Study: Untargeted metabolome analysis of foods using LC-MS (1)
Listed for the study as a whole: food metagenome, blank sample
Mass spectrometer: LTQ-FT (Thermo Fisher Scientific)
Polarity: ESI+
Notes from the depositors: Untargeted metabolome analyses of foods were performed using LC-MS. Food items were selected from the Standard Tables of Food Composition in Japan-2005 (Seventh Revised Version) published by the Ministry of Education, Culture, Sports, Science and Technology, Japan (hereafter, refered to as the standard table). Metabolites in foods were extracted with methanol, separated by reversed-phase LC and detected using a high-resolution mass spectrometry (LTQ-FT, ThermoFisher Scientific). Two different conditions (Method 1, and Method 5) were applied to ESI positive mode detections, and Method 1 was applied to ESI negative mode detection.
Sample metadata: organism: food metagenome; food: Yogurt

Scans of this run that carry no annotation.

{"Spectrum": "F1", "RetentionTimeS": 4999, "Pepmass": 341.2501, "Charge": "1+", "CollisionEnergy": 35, "m_z": [324.3151, 323.3141, 161.0276, 293.1853, 311.1966, 134.9783, 149.1313], "relInt": [1.000, 0.328, 0.038, 0.034, 0.034, 0.022, 0.021]}

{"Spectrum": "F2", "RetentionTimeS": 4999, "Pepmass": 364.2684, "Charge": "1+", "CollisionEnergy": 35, "m_z": [345.8648, 355.1441, 346.6888, 175.0592, 287.2914, 295.1087, 347.3390, 248.0131, 219.1749, 303.9965, 124.9786, 152.9912, 329.0892, 178.8659], "relInt": [1.000, 0.830, 0.659, 0.432, 0.309, 0.272, 0.232, 0.230, 0.223, 0.211, 0.136, 0.117, 0.117, 0.106]}

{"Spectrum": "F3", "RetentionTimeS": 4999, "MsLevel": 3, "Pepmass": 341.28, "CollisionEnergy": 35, "m_z": [323.2541, 257.1333, 322.0838, 172.9352, 233.7052, 125.0408, 251.4695, 253.1628, 135.2007, 186.8716, 88.2401, 217.3362], "relInt": [1.000, 0.968, 0.597, 0.593, 0.534, 0.532, 0.491, 0.472, 0.428, 0.264, 0.223, 0.220]}

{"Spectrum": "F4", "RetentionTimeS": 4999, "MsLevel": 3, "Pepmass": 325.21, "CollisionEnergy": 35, "m_z": [307.2210, 247.2262, 131.0175, 283.2054, 185.0948, 183.2839, 156.9625, 144.8875, 135.0664, 269.3304, 109.0661, 149.1840, 164.9219, 97.0240], "relInt": [1.000, 0.366, 0.132, 0.121, 0.105, 0.081, 0.071, 0.058, 0.051, 0.040, 0.037, 0.036, 0.033, 0.029]}

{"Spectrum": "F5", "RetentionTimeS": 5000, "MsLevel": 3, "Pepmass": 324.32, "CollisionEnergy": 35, "m_z": [306.3447, 247.8867, 246.2585, 169.0704, 282.3200, 121.1032, 183.2857, 248.6528, 288.3728, 168.3531, 245.2808, 222.0592, 205.3618, 212.0594], "relInt": [1.000, 0.667, 0.292, 0.209, 0.205, 0.183, 0.175, 0.175, 0.121, 0.106, 0.103, 0.102, 0.092, 0.092]}

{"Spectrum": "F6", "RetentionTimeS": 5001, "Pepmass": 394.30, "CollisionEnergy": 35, "m_z": [341.3597, 273.0182, 342.3792, 282.9529, 344.9666, 377.2515, 323.3097, 376.2847, 271.1912, 384.9001, 364.3087, 227.0695, 196.8892, 253.1775], "relInt": [1.000, 0.323, 0.291, 0.284, 0.230, 0.227, 0.227, 0.199, 0.186, 0.186, 0.173, 0.163, 0.124, 0.104]}

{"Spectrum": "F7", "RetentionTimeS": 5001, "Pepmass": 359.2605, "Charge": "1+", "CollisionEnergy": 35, "m_z": [341.3230, 251.2429, 265.2058, 323.2987, 313.1557, 291.1714, 173.0837, 201.1870], "relInt": [1.000, 0.178, 0.082, 0.059, 0.047, 0.027, 0.022, 0.021]}

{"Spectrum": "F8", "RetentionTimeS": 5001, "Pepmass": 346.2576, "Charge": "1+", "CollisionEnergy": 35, "m_z": [328.1995, 329.0929, 293.1133, 297.2946, 181.1178, 310.2488, 193.1409, 235.1623, 275.3080, 200.9535, 315.1985, 197.2213, 249.2103, 195.2234], "relInt": [1.000, 0.366, 0.330, 0.298, 0.266, 0.255, 0.216, 0.200, 0.200, 0.133, 0.133, 0.114, 0.108, 0.096]}

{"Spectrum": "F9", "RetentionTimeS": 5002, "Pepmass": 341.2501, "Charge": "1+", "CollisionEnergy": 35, "m_z": [325.2254, 307.3489, 247.1327, 249.2794], "relInt": [1.000, 0.057, 0.027, 0.020]}

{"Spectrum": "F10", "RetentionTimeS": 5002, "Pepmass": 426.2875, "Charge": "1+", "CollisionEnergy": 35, "m_z": [408.1600, 367.1176, 332.3347, 281.1559, 297.9368, 325.9928, 336.3468, 270.3379, 343.2021, 409.4016, 241.9680, 202.1440, 275.0056, 402.3825], "relInt": [1.000, 0.140, 0.135, 0.108, 0.105, 0.091, 0.089, 0.073, 0.068, 0.060, 0.059, 0.058, 0.055, 0.055]}

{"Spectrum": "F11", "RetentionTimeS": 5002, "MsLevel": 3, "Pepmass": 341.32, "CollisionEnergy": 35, "m_z": [323.1456, 251.3041, 245.3624, 229.0241, 247.2282, 233.0837, 173.1482, 248.9702, 269.0981, 285.3359, 151.1681, 121.1657, 163.1321, 134.8796], "relInt": [1.000, 0.676, 0.307, 0.185, 0.179, 0.157, 0.152, 0.130, 0.105, 0.101, 0.085, 0.085, 0.081, 0.081]}

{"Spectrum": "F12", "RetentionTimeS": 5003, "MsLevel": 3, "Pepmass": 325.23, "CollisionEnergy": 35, "m_z": [307.3625, 247.2603, 184.9970, 156.9794, 183.1183, 245.2610, 197.0781, 120.8989, 297.1786, 249.2884, 283.4722, 181.1053, 240.1790, 149.2105], "relInt": [1.000, 0.348, 0.094, 0.073, 0.062, 0.059, 0.052, 0.052, 0.049, 0.044, 0.038, 0.034, 0.028, 0.027]}

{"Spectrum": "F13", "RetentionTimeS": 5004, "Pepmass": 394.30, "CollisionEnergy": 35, "m_z": [376.0852, 323.2040, 377.3518, 271.1282, 357.8451, 384.7705, 187.1548, 199.0445, 182.9284, 309.2071, 352.1452], "relInt": [1.000, 0.572, 0.341, 0.329, 0.323, 0.245, 0.137, 0.131, 0.095, 0.088, 0.059]}

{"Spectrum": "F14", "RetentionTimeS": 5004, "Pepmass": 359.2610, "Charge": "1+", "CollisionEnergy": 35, "m_z": [341.2121, 251.2484, 265.3330, 323.2328, 247.2422, 341.9323], "relInt": [1.000, 0.168, 0.077, 0.034, 0.026, 0.021]}

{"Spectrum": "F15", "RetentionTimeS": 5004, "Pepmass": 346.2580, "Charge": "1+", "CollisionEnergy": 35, "m_z": [328.2791, 279.2445, 311.0435, 293.2746, 329.1138, 275.2198, 158.8492, 310.2082, 153.0379, 169.1042, 315.0039, 193.1451, 211.0604, 233.0472], "relInt": [1.000, 0.599, 0.542, 0.499, 0.496, 0.357, 0.349, 0.294, 0.287, 0.269, 0.221, 0.217, 0.171, 0.155]}

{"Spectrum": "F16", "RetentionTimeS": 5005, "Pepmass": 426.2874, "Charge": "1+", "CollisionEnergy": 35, "m_z": [408.2820, 407.6646, 395.2553, 297.2741, 390.8443, 409.4776, 249.2059, 417.0815, 367.2919, 305.3080, 390.1098, 334.1407, 303.2946, 359.3359], "relInt": [1.000, 0.504, 0.250, 0.125, 0.125, 0.109, 0.101, 0.089, 0.089, 0.081, 0.070, 0.061, 0.059, 0.058]}

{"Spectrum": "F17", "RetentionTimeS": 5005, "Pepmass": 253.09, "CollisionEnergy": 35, "m_z": [151.0106, 235.2212, 197.1991, 238.0499, 140.8778, 221.9095, 147.0238, 134.8732, 233.8651, 209.9983, 129.0395, 149.1057, 173.2130, 155.1843], "relInt": [1.000, 0.702, 0.450, 0.287, 0.187, 0.161, 0.113, 0.109, 0.106, 0.106, 0.102, 0.098, 0.098, 0.081]}

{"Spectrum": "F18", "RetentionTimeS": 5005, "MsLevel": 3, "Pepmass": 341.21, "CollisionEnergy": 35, "m_z": [323.2517, 121.1059, 175.3191, 197.1374, 251.2677, 233.3878, 148.9858, 155.3875, 162.8480, 188.8820, 247.0765, 185.1760, 159.1086, 313.1568], "relInt": [1.000, 0.464, 0.139, 0.133, 0.118, 0.117, 0.114, 0.113, 0.109, 0.097, 0.086, 0.081, 0.078, 0.077]}

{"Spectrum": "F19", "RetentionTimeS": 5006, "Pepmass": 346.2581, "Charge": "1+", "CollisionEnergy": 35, "m_z": [328.2537, 279.1582, 329.0803, 293.2652, 296.9600, 253.2601, 251.1620, 275.1805, 171.0804, 177.0784, 187.2315, 235.2005, 147.0153, 269.2179], "relInt": [1.000, 0.470, 0.362, 0.341, 0.222, 0.165, 0.161, 0.150, 0.137, 0.124, 0.117, 0.109, 0.099, 0.096]}

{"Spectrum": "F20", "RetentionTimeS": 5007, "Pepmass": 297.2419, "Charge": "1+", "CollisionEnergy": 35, "m_z": [279.1737, 239.2287, 261.1896, 197.0033, 138.9385, 225.1847, 221.1506, 199.1586, 209.1677, 203.0907, 183.0217], "relInt": [1.000, 0.062, 0.050, 0.040, 0.030, 0.029, 0.025, 0.024, 0.022, 0.022, 0.021]}

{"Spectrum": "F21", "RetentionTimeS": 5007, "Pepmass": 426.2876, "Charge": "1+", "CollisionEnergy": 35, "m_z": [408.2505, 409.2221, 339.3207, 395.2754, 390.8651, 141.0285, 328.3939, 382.0852, 407.1873, 398.2363, 390.0435, 411.3979, 213.2213, 385.2380], "relInt": [1.000, 0.334, 0.174, 0.145, 0.113, 0.107, 0.087, 0.076, 0.074, 0.070, 0.069, 0.062, 0.058, 0.057]}

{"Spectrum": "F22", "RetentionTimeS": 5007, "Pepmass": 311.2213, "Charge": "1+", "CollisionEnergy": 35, "m_z": [293.2153, 275.1860, 253.1016, 283.1242, 180.8684, 185.0563, 255.0118, 251.0846, 194.9688, 225.2868, 265.2078], "relInt": [1.000, 0.164, 0.059, 0.049, 0.034, 0.031, 0.031, 0.024, 0.022, 0.022, 0.020]}

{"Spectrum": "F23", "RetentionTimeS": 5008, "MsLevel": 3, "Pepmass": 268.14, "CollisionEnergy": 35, "m_z": [212.1501, 252.1010, 183.9969], "relInt": [1.000, 0.072, 0.021]}

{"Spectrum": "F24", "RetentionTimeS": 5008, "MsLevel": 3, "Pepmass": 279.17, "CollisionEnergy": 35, "m_z": [261.2649, 220.9876, 237.1086, 243.1523, 219.1512, 203.0265, 147.2329, 169.0123, 125.0450, 175.2019, 121.0885, 108.9330, 221.7334, 187.2637], "relInt": [1.000, 0.286, 0.230, 0.193, 0.151, 0.144, 0.139, 0.139, 0.130, 0.119, 0.117, 0.115, 0.112, 0.108]}

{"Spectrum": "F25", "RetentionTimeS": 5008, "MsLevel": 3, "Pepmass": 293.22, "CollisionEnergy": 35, "m_z": [275.3000, 251.1047, 209.1149, 196.9882, 138.9476, 239.1258, 140.8702, 122.9737, 235.0315, 155.0563, 167.1862, 176.9485, 110.9027, 264.8674], "relInt": [1.000, 0.484, 0.458, 0.404, 0.315, 0.276, 0.244, 0.226, 0.226, 0.204, 0.194, 0.172, 0.170, 0.154]}

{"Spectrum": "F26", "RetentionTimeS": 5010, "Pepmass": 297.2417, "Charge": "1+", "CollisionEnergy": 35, "m_z": [279.1994, 239.2081, 261.2532, 196.9932, 211.1399, 225.1887, 243.1782, 251.2538], "relInt": [1.000, 0.097, 0.069, 0.054, 0.026, 0.026, 0.025, 0.022]}

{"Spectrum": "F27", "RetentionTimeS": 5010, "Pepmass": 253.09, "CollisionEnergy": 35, "m_z": [235.1457, 150.9469, 238.2682, 194.9674, 233.0990, 225.2739, 217.2738, 206.8979, 177.0084, 175.0561, 127.0815, 203.0599, 108.9401, 192.9936], "relInt": [1.000, 0.569, 0.268, 0.221, 0.205, 0.190, 0.166, 0.149, 0.117, 0.106, 0.095, 0.080, 0.069, 0.063]}

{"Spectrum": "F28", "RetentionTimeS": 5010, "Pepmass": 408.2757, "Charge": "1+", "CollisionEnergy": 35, "m_z": [341.3811, 390.4150, 323.2541, 372.3597, 359.3756, 391.1198, 377.2211, 299.2475, 372.9974, 271.0062, 355.2590, 281.1223, 214.9948, 279.2278], "relInt": [1.000, 0.714, 0.562, 0.310, 0.269, 0.204, 0.177, 0.156, 0.132, 0.119, 0.119, 0.112, 0.112, 0.103]}

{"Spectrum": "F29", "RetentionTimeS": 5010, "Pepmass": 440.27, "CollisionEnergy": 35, "m_z": [409.3795, 422.4513, 393.9388, 423.1201, 277.0949, 380.3251, 405.1454], "relInt": [1.000, 0.812, 0.619, 0.387, 0.354, 0.272, 0.237]}

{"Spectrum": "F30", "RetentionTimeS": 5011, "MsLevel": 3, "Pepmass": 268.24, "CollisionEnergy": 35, "m_z": [212.0758, 252.2684, 184.2804], "relInt": [1.000, 0.066, 0.026]}

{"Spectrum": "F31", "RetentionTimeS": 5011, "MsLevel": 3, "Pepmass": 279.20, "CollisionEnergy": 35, "m_z": [261.3590, 221.1328, 203.2674, 169.0107, 243.0593, 94.8908, 148.8531, 147.1058, 197.1309, 92.9676, 133.0185, 150.9783, 113.1069, 237.4109], "relInt": [1.000, 0.656, 0.408, 0.340, 0.278, 0.247, 0.204, 0.167, 0.145, 0.133, 0.132, 0.109, 0.105, 0.102]}

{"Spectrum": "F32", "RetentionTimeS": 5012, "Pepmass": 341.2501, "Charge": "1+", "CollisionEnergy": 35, "m_z": [323.2524, 247.2275, 305.3524, 217.1544, 135.1242, 161.0321, 231.0736], "relInt": [1.000, 0.038, 0.026, 0.026, 0.022, 0.021, 0.021]}

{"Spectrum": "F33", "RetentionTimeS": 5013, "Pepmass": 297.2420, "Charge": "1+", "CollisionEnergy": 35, "m_z": [279.2582, 239.1611, 261.1253, 197.0631, 287.7783, 227.1210, 210.9637, 225.0819, 179.1169, 183.1083, 243.2748, 221.1714, 233.2623, 251.1719], "relInt": [1.000, 0.132, 0.081, 0.052, 0.040, 0.035, 0.034, 0.033, 0.033, 0.032, 0.032, 0.031, 0.024, 0.023]}

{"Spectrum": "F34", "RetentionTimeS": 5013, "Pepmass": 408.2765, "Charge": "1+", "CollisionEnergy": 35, "m_z": [390.2846, 341.3769, 359.1533, 323.3727, 391.0711, 199.0758, 377.1621, 314.1954, 141.0576, 372.7135, 355.3174, 364.2467, 175.1639, 312.1339], "relInt": [1.000, 0.864, 0.283, 0.232, 0.229, 0.194, 0.166, 0.137, 0.134, 0.100, 0.090, 0.089, 0.076, 0.074]}

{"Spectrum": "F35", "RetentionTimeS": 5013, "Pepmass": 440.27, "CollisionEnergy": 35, "m_z": [421.9845, 355.3342, 404.4564, 423.1878, 409.2104, 396.7586, 245.2451, 335.1364, 431.0394, 322.2481, 127.0913, 405.1737, 189.1401, 300.7368], "relInt": [1.000, 0.157, 0.148, 0.137, 0.108, 0.099, 0.095, 0.095, 0.094, 0.080, 0.076, 0.076, 0.071, 0.068]}

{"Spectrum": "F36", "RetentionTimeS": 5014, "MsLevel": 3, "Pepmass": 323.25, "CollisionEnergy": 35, "m_z": [305.3280, 247.2731, 109.4094, 197.0914, 245.3295, 287.1869, 183.0580, 121.0259, 134.9705, 126.8700, 165.1916, 177.0186, 205.1439, 213.1773], "relInt": [1.000, 0.701, 0.455, 0.432, 0.414, 0.375, 0.325, 0.293, 0.288, 0.265, 0.238, 0.237, 0.235, 0.221]}

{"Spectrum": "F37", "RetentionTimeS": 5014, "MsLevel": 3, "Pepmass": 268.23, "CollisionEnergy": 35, "m_z": [212.0814, 252.0977], "relInt": [1.000, 0.099]}

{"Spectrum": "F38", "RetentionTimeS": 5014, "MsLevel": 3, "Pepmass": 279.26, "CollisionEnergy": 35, "m_z": [261.2198, 243.2103, 237.1348, 235.2876, 221.2386, 195.1696, 108.9954, 196.8937, 203.1909, 144.6318, 183.0467, 139.0994, 162.9915, 149.2951], "relInt": [1.000, 0.450, 0.326, 0.319, 0.251, 0.170, 0.149, 0.133, 0.131, 0.123, 0.106, 0.105, 0.098, 0.098]}

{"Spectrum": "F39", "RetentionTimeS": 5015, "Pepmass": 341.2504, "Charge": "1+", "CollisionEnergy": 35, "m_z": [323.2843, 247.1789, 305.3148, 203.0307, 217.0220, 121.0152], "relInt": [1.000, 0.063, 0.033, 0.024, 0.022, 0.021]}

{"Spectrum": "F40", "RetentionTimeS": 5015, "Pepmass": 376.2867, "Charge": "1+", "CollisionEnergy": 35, "m_z": [341.1732, 359.0559, 358.1032, 327.1117, 255.0114, 254.3203, 345.4059, 335.1038, 171.0304, 213.0637, 281.2179, 323.3628, 261.0826, 145.0800], "relInt": [1.000, 0.530, 0.248, 0.245, 0.059, 0.052, 0.048, 0.044, 0.033, 0.030, 0.029, 0.024, 0.023, 0.022]}

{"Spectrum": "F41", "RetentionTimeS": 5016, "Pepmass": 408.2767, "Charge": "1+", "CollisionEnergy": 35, "m_z": [390.3053, 341.2603, 391.1177, 227.0699, 373.1638, 277.1765, 265.1210, 283.3151, 253.0546, 267.9879, 337.3076, 358.1536, 149.1293, 313.3822], "relInt": [1.000, 0.763, 0.219, 0.205, 0.176, 0.125, 0.092, 0.087, 0.083, 0.082, 0.081, 0.069, 0.069, 0.067]}

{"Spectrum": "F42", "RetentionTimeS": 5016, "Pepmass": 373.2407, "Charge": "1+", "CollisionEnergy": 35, "m_z": [355.3430, 354.7084, 279.2254, 363.9596, 245.2671, 339.4175, 243.0469, 239.0311, 211.0898, 345.2505, 259.1053, 263.0973, 283.3059, 356.3246], "relInt": [1.000, 0.260, 0.224, 0.201, 0.064, 0.051, 0.050, 0.048, 0.045, 0.044, 0.043, 0.042, 0.041, 0.040]}

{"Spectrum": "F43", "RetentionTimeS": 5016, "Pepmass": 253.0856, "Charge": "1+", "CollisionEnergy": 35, "m_z": [235.1477, 211.0410, 237.9978, 151.0611, 193.0308, 195.0408, 177.0058, 216.8474, 234.2137, 165.9799, 169.0565, 166.9901, 196.8809, 114.8700], "relInt": [1.000, 0.286, 0.260, 0.224, 0.174, 0.150, 0.099, 0.091, 0.073, 0.070, 0.070, 0.052, 0.050, 0.041]}

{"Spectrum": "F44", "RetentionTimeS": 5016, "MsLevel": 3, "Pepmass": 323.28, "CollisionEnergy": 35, "m_z": [305.2557, 247.2491, 245.1768, 196.9836, 169.0468, 182.9750, 281.3128, 295.4160, 223.0681, 287.3542, 134.9984, 167.0469, 149.1044, 267.2709], "relInt": [1.000, 0.358, 0.319, 0.185, 0.162, 0.130, 0.121, 0.114, 0.113, 0.102, 0.094, 0.093, 0.077, 0.068]}

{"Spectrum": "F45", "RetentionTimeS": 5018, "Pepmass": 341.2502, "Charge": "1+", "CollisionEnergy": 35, "m_z": [323.2618, 305.3579, 121.0593, 135.0674], "relInt": [1.000, 0.034, 0.031, 0.028]}

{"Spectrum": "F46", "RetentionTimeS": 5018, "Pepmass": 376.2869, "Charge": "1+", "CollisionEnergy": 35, "m_z": [341.3674, 359.3041, 327.1628, 273.0443, 265.1719, 316.0945, 147.1438, 112.9646, 161.1589, 323.3878, 330.2914, 342.1863, 193.0727, 353.1618], "relInt": [1.000, 0.453, 0.136, 0.079, 0.047, 0.044, 0.042, 0.038, 0.034, 0.032, 0.030, 0.029, 0.028, 0.027]}

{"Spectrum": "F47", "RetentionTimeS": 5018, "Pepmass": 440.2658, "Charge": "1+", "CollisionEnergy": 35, "m_z": [421.9721, 277.1441, 337.4122, 373.2440, 159.1113, 295.0385, 341.3234, 396.3012, 264.9754, 283.3242, 205.0513, 281.0890, 409.1917, 278.8247], "relInt": [1.000, 0.215, 0.182, 0.176, 0.146, 0.136, 0.133, 0.131, 0.124, 0.105, 0.102, 0.100, 0.095, 0.094]}

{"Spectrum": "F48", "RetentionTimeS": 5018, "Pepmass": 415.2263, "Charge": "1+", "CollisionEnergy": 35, "m_z": [396.7362, 141.0592, 369.3579, 321.9927, 379.2247, 368.1098, 251.0509, 326.9621, 327.6871, 323.3997, 329.1574, 356.2592, 243.0592, 270.2950], "relInt": [1.000, 0.545, 0.391, 0.363, 0.330, 0.318, 0.259, 0.186, 0.171, 0.140, 0.128, 0.120, 0.116, 0.109]}

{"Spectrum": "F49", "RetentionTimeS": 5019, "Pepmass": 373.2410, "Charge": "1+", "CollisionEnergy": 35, "m_z": [355.3834, 354.6959, 279.1312, 337.1897, 173.1436, 339.2311, 262.9135, 131.0716, 197.0305, 243.1556, 341.0785, 161.1039, 169.0186, 346.3637], "relInt": [1.000, 0.176, 0.148, 0.148, 0.104, 0.059, 0.057, 0.046, 0.043, 0.043, 0.041, 0.041, 0.037, 0.036]}

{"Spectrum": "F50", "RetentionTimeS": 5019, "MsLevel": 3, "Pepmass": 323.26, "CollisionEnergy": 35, "m_z": [305.3256, 247.2008, 169.0961, 183.1334, 197.0099, 130.9874, 244.9700, 163.2156, 295.0782, 205.2118, 195.1969, 267.2377, 120.9458, 208.9308], "relInt": [1.000, 0.407, 0.212, 0.182, 0.151, 0.106, 0.096, 0.089, 0.081, 0.079, 0.066, 0.064, 0.064, 0.059]}

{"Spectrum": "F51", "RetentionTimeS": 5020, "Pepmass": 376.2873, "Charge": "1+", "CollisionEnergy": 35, "m_z": [341.3456, 359.1031, 358.4356, 297.1939, 345.0216, 271.1318, 255.1549, 204.8176, 291.1180, 335.2136], "relInt": [1.000, 0.893, 0.339, 0.318, 0.309, 0.133, 0.107, 0.065, 0.055, 0.043]}

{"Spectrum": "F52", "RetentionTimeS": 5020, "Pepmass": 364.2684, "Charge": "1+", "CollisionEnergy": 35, "m_z": [347.0088, 346.0919, 328.7115, 305.1116, 349.2255, 185.0966, 136.9486, 304.1338, 297.2360, 125.0222, 276.0930, 113.0688, 133.0347, 290.3380], "relInt": [1.000, 0.598, 0.397, 0.296, 0.167, 0.150, 0.147, 0.128, 0.118, 0.117, 0.095, 0.094, 0.088, 0.087]}

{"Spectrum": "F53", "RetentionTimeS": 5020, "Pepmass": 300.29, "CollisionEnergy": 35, "m_z": [104.0045, 282.2196, 283.1579, 269.2014, 259.0832, 237.0777, 244.0312, 272.0571, 251.0812, 265.2584, 97.0957, 229.0837, 191.2156, 185.0754], "relInt": [1.000, 0.789, 0.613, 0.178, 0.084, 0.073, 0.072, 0.067, 0.061, 0.058, 0.049, 0.044, 0.043, 0.034]}

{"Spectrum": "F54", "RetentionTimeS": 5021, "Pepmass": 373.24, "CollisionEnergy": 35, "m_z": [355.2430, 281.3524, 337.0773, 265.2627, 354.4036, 331.2166, 356.1121, 173.1667, 313.3335, 311.1096, 197.0006, 244.8983, 276.9457, 155.1058], "relInt": [1.000, 0.192, 0.148, 0.147, 0.120, 0.094, 0.084, 0.083, 0.072, 0.054, 0.052, 0.039, 0.037, 0.035]}

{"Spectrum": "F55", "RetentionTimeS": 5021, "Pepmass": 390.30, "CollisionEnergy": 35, "m_z": [341.3049, 359.0532, 373.2550, 372.2103, 354.8394, 323.1525], "relInt": [1.000, 0.078, 0.036, 0.036, 0.031, 0.026]}

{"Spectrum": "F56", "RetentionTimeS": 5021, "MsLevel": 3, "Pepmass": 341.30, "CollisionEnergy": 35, "m_z": [323.3350, 231.0433, 245.2639, 203.2000, 247.1185, 137.1261, 179.2098, 305.4204, 217.1250, 188.9162, 157.2787, 109.2555], "relInt": [1.000, 0.114, 0.097, 0.059, 0.057, 0.048, 0.038, 0.037, 0.036, 0.031, 0.025, 0.021]}

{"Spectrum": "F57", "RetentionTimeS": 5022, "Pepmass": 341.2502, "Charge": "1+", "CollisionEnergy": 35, "m_z": [325.3565, 307.2696, 247.1676], "relInt": [1.000, 0.092, 0.035]}

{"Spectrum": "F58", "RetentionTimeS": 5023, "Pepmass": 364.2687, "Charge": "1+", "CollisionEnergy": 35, "m_z": [347.1981, 305.0869, 333.0213, 346.0953, 329.1118, 197.1129, 122.9712, 277.1172, 323.1215, 354.7914, 336.1108, 166.8679, 315.2410, 296.6848], "relInt": [1.000, 0.607, 0.221, 0.157, 0.143, 0.121, 0.092, 0.092, 0.087, 0.085, 0.082, 0.077, 0.070, 0.061]}

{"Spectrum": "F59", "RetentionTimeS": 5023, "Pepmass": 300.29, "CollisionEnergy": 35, "m_z": [103.9167, 282.2590, 283.1579, 269.0869, 265.2704, 130.0628, 229.0625, 250.9725, 263.8787, 127.1197, 290.8062, 297.8580, 143.9623, 259.1890], "relInt": [1.000, 0.704, 0.373, 0.322, 0.101, 0.100, 0.070, 0.054, 0.054, 0.051, 0.044, 0.038, 0.030, 0.029]}

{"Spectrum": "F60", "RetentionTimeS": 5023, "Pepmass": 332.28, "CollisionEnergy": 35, "m_z": [279.2471, 315.0376, 296.8080, 209.2066, 182.9920, 314.2344, 122.8981, 194.8767, 283.0369, 274.2747, 304.3765, 302.7013, 264.8856, 169.0853], "relInt": [1.000, 0.702, 0.591, 0.275, 0.253, 0.240, 0.174, 0.155, 0.151, 0.148, 0.133, 0.129, 0.124, 0.121]}

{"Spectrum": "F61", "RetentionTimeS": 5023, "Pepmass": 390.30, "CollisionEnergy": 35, "m_z": [341.3033, 359.0013, 373.1508, 372.0617, 355.3947], "relInt": [1.000, 0.109, 0.036, 0.032, 0.026]}

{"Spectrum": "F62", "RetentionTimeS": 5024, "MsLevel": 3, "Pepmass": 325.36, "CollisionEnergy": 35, "m_z": [307.1874, 247.3300, 283.2427, 157.0212, 185.1942, 245.1117, 183.2364, 191.3338, 307.9555, 195.0136, 169.1891, 149.2149, 131.1311, 136.7419], "relInt": [1.000, 0.201, 0.079, 0.077, 0.052, 0.050, 0.046, 0.044, 0.042, 0.042, 0.040, 0.029, 0.028, 0.027]}

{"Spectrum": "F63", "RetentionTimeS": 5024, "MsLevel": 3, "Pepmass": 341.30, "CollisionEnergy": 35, "m_z": [323.2762, 231.1274, 247.2806, 173.0520, 217.4077, 177.2475, 178.9142, 290.3119, 109.0573, 135.0721, 249.3876, 313.4089], "relInt": [1.000, 0.070, 0.068, 0.056, 0.052, 0.041, 0.041, 0.036, 0.034, 0.032, 0.032, 0.021]}

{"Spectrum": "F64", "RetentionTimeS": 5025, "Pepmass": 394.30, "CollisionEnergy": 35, "m_z": [341.3436, 331.3739, 208.2591, 294.2640, 151.0852, 363.1516, 348.9777, 358.4232, 187.2383, 345.2504, 184.9267, 166.1080, 228.9429, 243.2244], "relInt": [1.000, 0.386, 0.281, 0.281, 0.245, 0.242, 0.232, 0.218, 0.218, 0.158, 0.158, 0.146, 0.146, 0.134]}

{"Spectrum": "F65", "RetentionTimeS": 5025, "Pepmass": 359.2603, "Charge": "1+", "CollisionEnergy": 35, "m_z": [341.2996, 251.2533, 265.1484, 247.1060, 323.1616, 273.2280, 342.2915], "relInt": [1.000, 0.207, 0.102, 0.070, 0.033, 0.025, 0.021]}

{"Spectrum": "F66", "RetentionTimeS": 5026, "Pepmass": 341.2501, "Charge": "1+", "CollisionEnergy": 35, "m_z": [325.3759, 324.6765, 307.2891, 333.9184, 247.1761], "relInt": [1.000, 0.072, 0.072, 0.022, 0.022]}

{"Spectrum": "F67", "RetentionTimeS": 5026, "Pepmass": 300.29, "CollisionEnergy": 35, "m_z": [103.9915, 282.1599, 283.2088, 240.2396, 247.1151, 189.9169, 269.3047, 120.1136, 280.2973, 104.9889, 185.0327, 230.1116, 251.3139, 242.2445], "relInt": [1.000, 0.691, 0.363, 0.178, 0.116, 0.113, 0.102, 0.098, 0.087, 0.084, 0.059, 0.055, 0.041, 0.036]}

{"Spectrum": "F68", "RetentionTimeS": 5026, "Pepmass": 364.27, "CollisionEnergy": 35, "m_z": [346.2258, 355.4293, 328.9068, 305.1741, 293.1856, 126.9097, 347.1745, 257.2637, 220.0290, 139.0643, 323.0015, 301.0048, 276.9868, 321.0522], "relInt": [1.000, 0.591, 0.469, 0.429, 0.224, 0.211, 0.204, 0.175, 0.174, 0.171, 0.165, 0.148, 0.142, 0.132]}

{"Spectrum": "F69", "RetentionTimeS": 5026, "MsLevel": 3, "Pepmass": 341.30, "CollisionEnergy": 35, "m_z": [323.3218, 233.2077, 251.3449, 171.0834, 121.0874, 247.0409, 256.9359, 305.2809, 299.2041, 324.0645, 159.1152, 271.2454, 135.4430, 172.6768], "relInt": [1.000, 0.295, 0.185, 0.178, 0.136, 0.117, 0.089, 0.075, 0.061, 0.056, 0.056, 0.054, 0.052, 0.043]}

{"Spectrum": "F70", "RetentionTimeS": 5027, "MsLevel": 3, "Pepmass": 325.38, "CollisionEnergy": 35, "m_z": [307.1446, 247.2943, 289.2101, 171.2006, 121.0813, 183.0644, 185.0932, 167.0825, 169.0098, 111.0849, 147.0369, 206.9798, 297.1589, 197.1242], "relInt": [1.000, 0.247, 0.111, 0.091, 0.080, 0.070, 0.064, 0.062, 0.060, 0.059, 0.055, 0.045, 0.043, 0.043]}

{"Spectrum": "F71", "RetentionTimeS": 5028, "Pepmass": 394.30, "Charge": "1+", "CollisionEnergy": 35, "m_z": [341.2596, 376.2739, 323.2958, 359.0276, 257.3165, 377.1785, 219.1940, 363.0073, 348.1960, 353.1550, 271.0485, 344.6666, 173.9469, 309.3080], "relInt": [1.000, 0.740, 0.224, 0.126, 0.119, 0.119, 0.107, 0.103, 0.095, 0.061, 0.053, 0.051, 0.048, 0.044]}

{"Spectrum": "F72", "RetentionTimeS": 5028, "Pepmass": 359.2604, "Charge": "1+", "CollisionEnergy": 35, "m_z": [341.2303, 251.2158, 265.2491, 342.1917, 328.3087, 187.1069, 323.2452, 135.0946, 247.1990], "relInt": [1.000, 0.158, 0.097, 0.051, 0.048, 0.041, 0.030, 0.025, 0.023]}

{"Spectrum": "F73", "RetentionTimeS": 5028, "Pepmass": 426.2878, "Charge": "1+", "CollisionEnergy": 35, "m_z": [408.2621, 391.0815, 366.8334, 380.9752, 269.8965, 265.2561, 409.0318, 261.1522, 326.1095, 336.9686, 188.8967, 281.2633, 382.3214, 322.3598], "relInt": [1.000, 0.203, 0.143, 0.139, 0.071, 0.067, 0.067, 0.065, 0.052, 0.051, 0.047, 0.040, 0.036, 0.036]}

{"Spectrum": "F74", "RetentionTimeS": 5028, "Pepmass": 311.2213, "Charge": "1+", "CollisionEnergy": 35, "m_z": [293.1462, 275.2014, 270.0353, 283.2299, 253.1504, 197.1726, 195.1444, 267.1714, 251.2919, 168.9525], "relInt": [1.000, 0.105, 0.057, 0.038, 0.036, 0.034, 0.029, 0.025, 0.025, 0.023]}

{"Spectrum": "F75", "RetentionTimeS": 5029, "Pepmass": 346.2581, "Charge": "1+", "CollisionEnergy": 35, "m_z": [328.3426, 329.2350, 279.1266, 310.3094, 314.9265, 275.3060, 311.0800, 233.1255, 297.1637, 251.2014, 192.9752, 241.1918, 327.6914, 259.0620], "relInt": [1.000, 0.588, 0.516, 0.433, 0.388, 0.388, 0.330, 0.311, 0.254, 0.222, 0.209, 0.208, 0.185, 0.162]}

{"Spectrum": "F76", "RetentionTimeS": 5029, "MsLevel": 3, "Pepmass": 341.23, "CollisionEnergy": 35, "m_z": [323.3916, 233.2220, 247.2521, 251.4537, 313.1962, 221.1365, 149.1656, 235.4959, 229.1328, 168.9942, 158.9887, 213.4060, 200.9990, 196.8359], "relInt": [1.000, 0.662, 0.351, 0.349, 0.239, 0.175, 0.168, 0.158, 0.139, 0.101, 0.101, 0.093, 0.088, 0.085]}

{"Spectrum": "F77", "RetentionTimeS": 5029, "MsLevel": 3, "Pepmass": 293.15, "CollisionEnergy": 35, "m_z": [275.2919, 188.9698, 251.2333, 96.9377, 144.9423, 209.1220, 217.0689, 126.8608, 237.1927, 235.0543, 219.0615, 163.3875, 157.1072, 228.7755], "relInt": [1.000, 0.282, 0.227, 0.183, 0.160, 0.159, 0.152, 0.130, 0.119, 0.117, 0.101, 0.094, 0.093, 0.070]}

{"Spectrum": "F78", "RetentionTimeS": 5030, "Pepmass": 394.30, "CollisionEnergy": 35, "m_z": [341.3463, 376.3286, 377.2265, 271.2394, 358.9390, 281.0236, 327.2289, 285.0550, 225.2277, 345.3877, 265.2376, 262.7346, 173.0038, 379.0818], "relInt": [1.000, 0.446, 0.274, 0.229, 0.208, 0.149, 0.115, 0.110, 0.082, 0.076, 0.074, 0.072, 0.070, 0.056]}

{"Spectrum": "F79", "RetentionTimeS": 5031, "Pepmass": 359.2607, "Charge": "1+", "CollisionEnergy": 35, "m_z": [341.2969, 265.2560, 323.2537, 216.9159, 247.2216, 314.3864, 273.0396], "relInt": [1.000, 0.068, 0.062, 0.029, 0.028, 0.022, 0.021]}

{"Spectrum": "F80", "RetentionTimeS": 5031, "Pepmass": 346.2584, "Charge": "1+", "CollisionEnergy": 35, "m_z": [328.3712, 279.1902, 329.2931, 253.2180, 237.1682, 251.0503, 310.9829, 296.7928, 336.8074, 293.2705, 211.0416, 178.9843, 153.1879, 268.9760], "relInt": [1.000, 0.269, 0.190, 0.167, 0.165, 0.148, 0.114, 0.106, 0.104, 0.095, 0.094, 0.081, 0.075, 0.068]}

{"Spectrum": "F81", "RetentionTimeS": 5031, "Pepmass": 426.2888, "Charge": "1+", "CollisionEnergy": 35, "m_z": [408.1012, 411.1214, 391.3101, 338.9753, 385.2234, 372.3499, 285.2088, 293.2587, 212.0745, 201.9056, 408.9203, 309.2944, 298.0472, 233.1646], "relInt": [1.000, 0.123, 0.120, 0.105, 0.086, 0.079, 0.074, 0.070, 0.066, 0.056, 0.056, 0.051, 0.051, 0.049]}

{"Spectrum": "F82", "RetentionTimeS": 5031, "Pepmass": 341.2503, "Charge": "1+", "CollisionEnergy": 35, "m_z": [325.2098, 335.0213, 307.3607, 180.8240, 297.9576, 273.2067, 326.3564], "relInt": [1.000, 0.072, 0.052, 0.049, 0.029, 0.025, 0.023]}

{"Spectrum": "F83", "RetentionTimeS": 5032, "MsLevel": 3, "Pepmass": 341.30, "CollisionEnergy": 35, "m_z": [323.3494, 233.3844, 247.2122, 251.3395, 157.0670, 177.1296, 310.9552, 229.4274, 158.8022, 163.3951, 173.3061, 130.7939, 235.5233, 133.1646], "relInt": [1.000, 0.525, 0.397, 0.390, 0.226, 0.183, 0.166, 0.166, 0.158, 0.141, 0.141, 0.122, 0.120, 0.081]}

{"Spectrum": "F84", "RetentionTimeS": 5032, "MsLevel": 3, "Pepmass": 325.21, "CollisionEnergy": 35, "m_z": [307.3090, 247.1990, 195.0547, 244.9175, 249.4673, 151.0726, 297.2013, 144.8537, 179.2145, 185.0823, 171.1140, 117.0119, 128.7747, 184.1165], "relInt": [1.000, 0.273, 0.056, 0.047, 0.045, 0.044, 0.043, 0.040, 0.039, 0.038, 0.036, 0.035, 0.033, 0.027]}

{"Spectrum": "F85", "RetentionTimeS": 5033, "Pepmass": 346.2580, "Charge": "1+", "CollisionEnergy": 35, "m_z": [328.2002, 315.2048, 329.0606, 279.2775, 251.1472, 293.0921, 243.2919, 310.3615, 269.0281, 212.0660, 232.9745, 282.0959, 235.0807, 126.9616], "relInt": [1.000, 0.540, 0.514, 0.486, 0.326, 0.273, 0.227, 0.188, 0.168, 0.137, 0.131, 0.126, 0.110, 0.103]}

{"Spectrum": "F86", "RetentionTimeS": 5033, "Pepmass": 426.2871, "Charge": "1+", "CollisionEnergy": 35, "m_z": [408.2794, 390.0500, 391.3813, 409.1974, 339.2978, 385.1222, 314.3660, 236.2576, 328.3280, 370.3415, 197.0166, 398.4249, 207.1545, 309.0874], "relInt": [1.000, 0.195, 0.147, 0.105, 0.104, 0.100, 0.089, 0.081, 0.078, 0.071, 0.069, 0.064, 0.061, 0.056]}

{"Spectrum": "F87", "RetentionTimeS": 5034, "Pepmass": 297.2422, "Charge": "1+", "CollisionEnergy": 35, "m_z": [279.2557, 239.2125, 261.3238, 210.9597, 251.1320, 221.2139], "relInt": [1.000, 0.077, 0.043, 0.027, 0.022, 0.021]}

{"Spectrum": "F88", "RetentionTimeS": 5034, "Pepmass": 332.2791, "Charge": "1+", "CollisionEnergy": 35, "m_z": [313.9351, 314.8681, 279.1166, 316.3078, 301.2162, 298.2212, 138.9755, 223.1726, 290.7664, 287.2455, 261.2599, 130.9292, 296.3094, 109.8673], "relInt": [1.000, 0.802, 0.329, 0.194, 0.186, 0.180, 0.177, 0.168, 0.150, 0.136, 0.125, 0.118, 0.117, 0.099]}

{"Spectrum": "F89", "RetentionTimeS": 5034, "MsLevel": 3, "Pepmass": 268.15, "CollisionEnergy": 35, "m_z": [212.1476, 252.0941], "relInt": [1.000, 0.052]}

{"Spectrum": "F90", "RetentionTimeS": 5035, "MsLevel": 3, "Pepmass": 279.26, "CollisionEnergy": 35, "m_z": [261.2408, 173.1078, 243.3585, 183.0996, 135.0785, 95.0784, 221.1834, 169.0306, 235.1800, 130.9772, 203.1838, 186.9864, 140.8605, 233.3383], "relInt": [1.000, 0.261, 0.236, 0.211, 0.175, 0.159, 0.150, 0.123, 0.109, 0.103, 0.099, 0.091, 0.081, 0.070]}

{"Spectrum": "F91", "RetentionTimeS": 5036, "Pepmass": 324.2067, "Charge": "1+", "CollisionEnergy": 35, "m_z": [268.1696], "relInt": [1.000]}
